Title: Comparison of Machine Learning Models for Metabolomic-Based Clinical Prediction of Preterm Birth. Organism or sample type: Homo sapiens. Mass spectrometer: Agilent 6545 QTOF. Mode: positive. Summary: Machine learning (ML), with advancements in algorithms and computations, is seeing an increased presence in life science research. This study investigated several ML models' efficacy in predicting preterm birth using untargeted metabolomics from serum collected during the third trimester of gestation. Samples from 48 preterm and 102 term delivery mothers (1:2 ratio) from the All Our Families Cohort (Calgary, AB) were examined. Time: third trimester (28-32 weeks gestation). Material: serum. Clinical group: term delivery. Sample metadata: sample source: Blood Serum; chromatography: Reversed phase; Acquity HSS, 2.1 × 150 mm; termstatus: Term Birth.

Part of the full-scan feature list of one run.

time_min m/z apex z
2.59 221.090 7.2e2 -
2.59 281.090 5.5e2 -
2.60 124.065 9.3e2 -
2.61 229.068 1.8e3 -
2.61 69.070 5.5e2 -
2.62 222.127 1.0e3 -
2.63 123.061 3.2e3 -
2.63 184.028 1.2e3 -
2.64 159.065 6.8e2 -
2.64 221.126 1.8e3 -
2.65 203.053 2.2e3 -
2.65 90.029 1.2e3 -
2.65 253.151 9.7e2 -
2.65 120.043 5.6e2 -
2.65 224.089 1.3e3 -
2.65 187.057 6.9e2 -
2.65 155.068 6.2e2 -
2.66 214.077 1.9e3 -
2.67 212.035 6.7e2 -
2.68 173.080 1.0e3 -
2.68 131.552 6.0e2 -
2.68 158.118 1.5e3 -
2.68 216.054 8.6e2 -
2.69 106.042 8.6e2 -
2.69 114.092 2.7e3 -
2.70 204.123 1.3e3 -
2.70 261.059 9.6e2 -
2.71 125.071 2.0e3 -
2.71 140.016 8.4e2 -
2.72 293.056 8.7e2 -
2.74 270.144 7.5e2 -
2.74 90.008 5.6e2 -
2.74 180.102 7.5e2 -
2.75 187.094 1.3e3 -
2.75 190.143 7.9e2 -
2.75 186.074 1.0e3 -
2.75 193.047 5.6e2 -
2.76 139.007 5.7e2 -
2.77 139.075 6.5e2 -
2.77 196.095 6.2e2 -
2.77 205.044 3.8e3 -
2.78 217.104 1.1e3 -
2.78 146.041 9.0e2 -
2.78 326.243 1.1e3 -
2.78 195.063 7.7e2 -
2.78 100.017 6.5e2 -
2.79 125.060 1.4e3 -
2.79 120.531 1.1e3 -
2.79 164.068 1.5e3 -
2.79 169.084 5.7e2 -
2.80 186.956 5.6e2 -
2.80 205.094 1.1e3 -
2.80 128.951 8.4e2 -
2.81 185.042 1.7e3 -
2.81 125.986 4.1e3 -
2.82 334.173 1.8e3 1
2.83 240.084 1.2e3 -
2.83 224.127 9.6e2 -
2.83 263.080 5.6e2 -
2.83 185.078 2.6e3 -
2.84 307.162 2.2e3 1
2.84 299.159 1.8e3 1
2.84 216.123 8.2e2 -
2.84 122.964 8.5e2 -
2.85 147.053 2.3e3 -
2.85 320.157 1.8e3 -
2.86 207.088 2.1e3 -
2.86 123.092 8.8e2 -
2.86 218.174 7.4e2 -
2.86 221.089 7.0e2 -
2.87 224.090 1.6e3 -
2.87 217.087 9.7e2 -
2.88 229.069 4.3e3 -
2.88 171.063 3.7e3 -
2.88 132.004 3.4e3 -
2.88 215.089 1.4e3 -
2.88 130.065 7.4e2 -
2.89 167.068 3.4e3 -
2.89 152.107 7.9e2 -
2.89 68.993 3.4e3 -
2.89 277.116 6.2e2 -
2.90 230.083 1.9e3 -
2.90 319.138 1.5e3 -
2.90 81.521 1.2e3 -
2.90 200.071 9.9e2 -
2.90 185.027 6.6e2 -
2.91 244.154 1.9e3 1
2.91 302.147 1.7e3 1
2.92 198.074 7.0e2 -
2.93 328.095 1.2e3 -
2.93 194.079 9.5e2 -
2.94 102.092 3.5e3 -
2.94 126.091 8.6e2 -
2.94 164.068 2.3e3 -
2.94 209.079 1.7e3 -
2.95 219.053 2.0e3 -
2.95 155.068 9.3e2 -
2.95 290.158 7.9e2 -
2.95 117.039 1.9e3 -
2.95 107.541 7.2e2 -
2.96 195.123 4.3e3 1
2.96 116.070 2.9e3 -
2.96 279.074 1.5e3 -
2.96 254.009 8.3e2 -
2.96 87.028 6.9e2 -
2.97 269.973 1.6e3 -
2.97 108.081 9.0e2 -
2.97 230.175 5.8e2 -
2.97 133.052 5.7e2 -
2.98 273.094 2.1e3 -
2.98 362.020 9.6e2 -
2.98 220.117 7.8e2 -
2.98 310.999 6.6e2 -
2.98 125.107 4.1e3 -
2.98 181.047 3.0e3 -
2.98 232.027 2.0e3 -
2.98 264.614 1.1e3 -
2.98 212.128 9.7e2 -
2.99 206.139 1.6e3 -
3.00 395.177 2.5e3 1
3.00 379.710 1.5e3 2
3.00 242.100 1.3e3 -
3.00 180.063 2.0e3 -
3.00 337.172 1.6e3 1
3.00 207.024 8.9e2 -
3.00 291.130 7.0e2 -
3.01 147.031 1.5e3 -
3.01 223.107 6.3e2 -
3.02 437.311 2.2e3 1
3.02 249.159 1.0e3 -
3.02 121.521 7.7e2 -
3.02 305.120 3.4e3 -
3.02 198.533 1.1e3 -
3.02 111.044 5.8e2 -
3.03 289.125 1.4e3 -
3.03 309.141 7.3e2 -
3.04 226.104 3.3e3 1
3.05 173.078 1.3e3 -
3.05 146.118 6.9e2 -
3.05 218.138 6.8e2 -
3.05 572.340 9.5e2 -
3.05 254.099 7.8e2 -
3.05 192.063 7.7e2 -
3.06 167.068 3.0e3 -
3.06 238.106 1.3e3 -
3.06 351.151 5.5e2 -
3.07 176.074 4.0e3 1
3.07 257.099 3.4e3 -
3.07 257.149 6.5e2 -
3.07 506.245 5.8e2 -
3.07 130.527 1.9e3 -
3.07 183.074 1.9e3 -
3.07 293.146 1.2e3 -
3.07 465.246 8.0e2 -
3.07 192.100 6.4e2 -
3.08 271.041 1.5e3 -
3.08 156.037 1.1e3 -
3.08 227.052 7.4e2 -
3.08 348.188 5.5e2 -
3.08 265.024 5.5e2 -
3.09 185.078 3.4e3 -
3.09 279.131 1.8e3 -
3.09 151.040 1.7e3 -
3.09 110.012 1.4e3 -
3.09 201.073 2.9e3 -
3.09 376.232 1.8e3 1
3.09 239.089 1.0e3 -
3.09 144.102 9.8e2 -
3.09 169.097 8.0e2 -
3.12 275.991 3.8e3 1
3.12 259.115 8.6e2 -
3.12 244.190 8.0e2 -
3.12 263.080 1.2e3 -
3.13 253.152 1.1e3 -
3.13 155.066 8.2e2 -
3.13 129.554 5.8e2 -
3.14 87.028 1.5e3 -
3.14 109.041 7.9e2 -
3.15 133.052 1.1e3 -
3.15 124.076 6.2e2 -
3.15 144.081 6.2e2 -
3.15 107.541 1.3e3 -
3.15 224.128 8.7e2 -
3.16 224.089 2.3e3 -
3.16 158.002 1.3e3 -
3.16 237.655 9.9e2 2
3.16 282.130 6.5e2 -
3.16 263.136 6.3e2 -
3.16 183.064 3.3e3 1
3.17 97.065 6.1e2 -
3.17 319.162 4.3e3 -
3.17 195.110 2.2e3 1
3.17 332.205 1.9e3 -
3.17 471.230 1.1e3 -
3.17 277.124 8.6e2 -
3.18 207.024 1.2e3 -
3.18 242.100 9.3e2 -
3.18 149.058 5.5e2 -
3.19 287.109 1.3e3 -
3.19 178.122 7.2e2 -
3.19 152.107 5.6e2 -
3.20 126.091 1.0e3 -
3.20 193.084 9.5e2 -
3.20 176.128 7.2e2 -
3.20 100.112 7.2e2 -
3.20 379.183 5.9e2 -
3.21 146.118 1.7e3 -
3.21 168.101 8.2e2 -
3.22 380.253 6.7e2 -
3.23 224.061 1.0e3 -
3.23 108.038 7.5e2 -
3.24 208.095 3.8e3 -
3.24 217.068 3.7e3 2
3.24 322.106 1.5e3 2
3.24 104.518 1.5e3 -
3.24 96.014 1.4e3 -
3.24 143.071 1.4e3 -
3.24 328.069 1.2e3 -
3.24 109.053 9.8e2 -
3.24 165.053 7.8e2 -
3.24 345.059 7.3e2 -
3.24 161.986 6.3e2 -
3.24 115.075 6.1e2 -
3.25 261.121 3.7e3 1
3.25 387.085 2.0e3 1
3.25 116.527 1.8e3 -
3.25 251.995 1.7e3 -
3.25 404.075 1.4e3 -
3.25 179.031 1.4e3 -
3.25 190.018 6.7e2 -
3.25 134.060 5.5e2 -
3.25 303.137 2.4e3 1
3.25 253.013 1.5e3 -
3.25 136.539 6.5e2 -
3.26 215.089 3.4e3 1
3.26 323.157 3.0e3 1
3.26 237.084 1.0e3 -
3.26 142.038 7.4e2 -
3.26 183.099 7.1e2 -
3.26 124.012 2.8e3 -
3.26 165.112 1.2e3 -
3.26 164.068 1.1e3 -
3.26 214.143 1.0e3 -
3.26 249.064 8.0e2 -
3.27 140.107 4.1e3 1
3.27 196.095 1.6e3 -
3.27 335.156 1.3e3 -
3.27 404.214 3.5e3 1
3.27 276.143 2.0e3 -
3.27 491.655 8.5e2 2
3.27 107.966 6.0e2 -
3.27 222.144 5.6e2 -
3.28 220.146 1.6e3 -
3.28 244.128 1.0e3 -
3.28 221.091 6.6e2 -
3.28 283.165 1.5e3 1
3.28 189.076 1.5e3 -
3.29 185.115 2.2e3 1
3.30 243.120 9.8e2 -
3.30 222.112 7.8e2 -
3.30 309.179 5.9e2 -
3.30 250.105 2.2e3 -
3.31 209.078 3.1e3 1
3.31 191.092 1.6e3 -
3.31 187.077 1.1e3 -
3.32 181.083 4.2e3 -
3.32 211.094 3.6e3 -
3.32 84.959 2.0e3 -
3.32 184.132 5.9e2 -
3.32 199.058 3.0e3 -
3.32 225.073 2.5e3 1
3.32 192.099 8.7e2 -
3.33 195.074 2.9e3 -
3.33 197.128 7.2e2 -
3.33 195.113 1.4e3 -
3.35 182.079 2.8e3 -
3.35 61.007 1.2e3 -
3.35 273.128 9.0e2 -
3.35 180.101 8.8e2 -
3.35 219.110 6.2e2 -
3.35 111.081 5.6e2 -
3.35 542.294 3.4e3 1
3.35 167.997 1.4e3 -
3.35 89.531 1.3e3 -
3.35 582.298 1.1e3 1
3.35 109.064 9.9e2 -
3.35 57.069 8.5e2 -
3.35 98.536 8.3e2 -
3.35 260.149 7.5e2 -
3.35 69.018 6.2e2 -
3.36 139.073 1.7e3 -
3.36 145.086 1.4e3 -
3.36 167.068 1.1e3 -
3.36 376.160 9.7e2 -
3.36 293.090 6.9e2 -
3.36 103.529 6.4e2 -
3.36 363.132 5.8e2 -
3.36 349.138 5.8e2 -
3.36 247.049 2.5e3 -
3.36 201.043 7.9e2 -
3.36 267.130 6.6e2 -
3.36 124.044 6.0e2 -
3.37 367.149 3.9e3 1
3.37 171.099 1.6e3 -
3.37 351.151 1.4e3 -
3.37 334.173 1.1e3 -
3.37 163.034 2.0e3 -
3.37 521.333 1.9e3 1
3.37 215.089 1.6e3 -
3.37 277.116 1.5e3 -
3.37 202.107 1.4e3 -
3.38 425.188 2.8e3 1
3.38 367.182 2.4e3 1
3.38 184.096 2.3e3 -
3.38 170.081 1.0e3 -
3.38 203.027 7.4e2 -
3.38 228.133 1.3e3 -
3.38 120.531 6.6e2 -
3.39 321.141 4.4e3 1
3.39 437.311 1.1e3 -
3.39 395.177 1.1e3 -
3.39 316.162 8.3e2 -
3.39 145.035 6.6e2 -
3.39 211.144 6.1e2 -
3.39 683.408 5.6e2 -
3.39 178.084 3.9e3 1
3.39 120.081 3.5e3 -
3.39 299.159 1.6e3 -
3.39 298.096 9.5e2 -
3.41 225.120 1.6e3 -
3.41 267.169 1.2e3 -
3.41 323.100 8.4e2 -
3.41 156.102 6.1e2 -
3.41 239.148 2.3e3 -
3.41 358.182 8.0e2 -
3.41 256.175 5.9e2 -
3.42 139.052 1.3e3 -
3.42 133.052 9.3e2 -
3.42 320.165 7.2e2 -
3.42 166.085 4.2e3 1
3.42 111.044 1.9e3 -
3.42 173.018 1.5e3 -
3.42 87.028 1.2e3 -
3.42 307.162 1.1e3 -
3.42 145.017 9.3e2 -
3.42 184.066 8.4e2 -
3.42 107.541 7.3e2 -
3.42 89.060 7.0e2 -
3.43 167.002 1.7e3 -
3.43 144.102 1.4e3 -
3.43 73.065 9.5e2 -
3.43 548.378 9.3e2 1
3.43 205.045 7.6e2 -
3.43 126.091 5.7e2 -
3.43 219.054 2.4e3 -
3.43 569.291 1.6e3 1
3.43 294.148 1.0e3 -
3.43 151.038 7.4e2 -
3.43 285.149 5.6e2 -
3.44 258.134 1.3e3 -
3.44 180.064 1.1e3 -
3.44 117.102 1.6e3 -
3.44 693.366 1.2e3 1
3.44 346.173 8.5e2 -
3.44 203.054 7.2e2 -
3.45 200.128 1.8e3 -
3.45 420.209 7.6e2 -
3.46 478.251 4.3e3 1
3.46 406.194 1.2e3 -
3.46 239.140 1.1e3 -
3.46 143.073 3.3e3 -
3.46 257.099 3.1e3 -
3.46 142.065 2.2e3 -
3.46 241.154 1.4e3 -
3.46 91.055 1.0e3 -
3.46 267.133 9.5e2 -
3.46 635.324 8.8e2 -
3.46 651.222 8.0e2 -
3.47 130.065 3.5e3 1
3.47 379.183 2.2e3 1
3.47 160.076 1.6e3 -
3.47 117.058 1.5e3 -
3.47 115.054 1.2e3 -
3.47 447.132 1.0e3 -
3.47 335.090 8.5e2 -
3.47 431.168 7.9e2 -
3.47 306.039 7.5e2 -
3.47 142.539 7.4e2 -
3.47 243.045 6.4e2 -
3.47 208.098 6.1e2 -
3.47 249.061 2.3e3 -
3.47 302.147 1.9e3 -
3.47 270.094 1.4e3 -
3.47 289.049 1.2e3 -
3.48 140.068 1.3e3 -
3.48 122.026 7.4e2 -
3.48 480.230 5.7e2 -
3.48 431.226 3.3e3 -
3.48 256.115 9.5e2 -
3.48 238.106 9.1e2 -
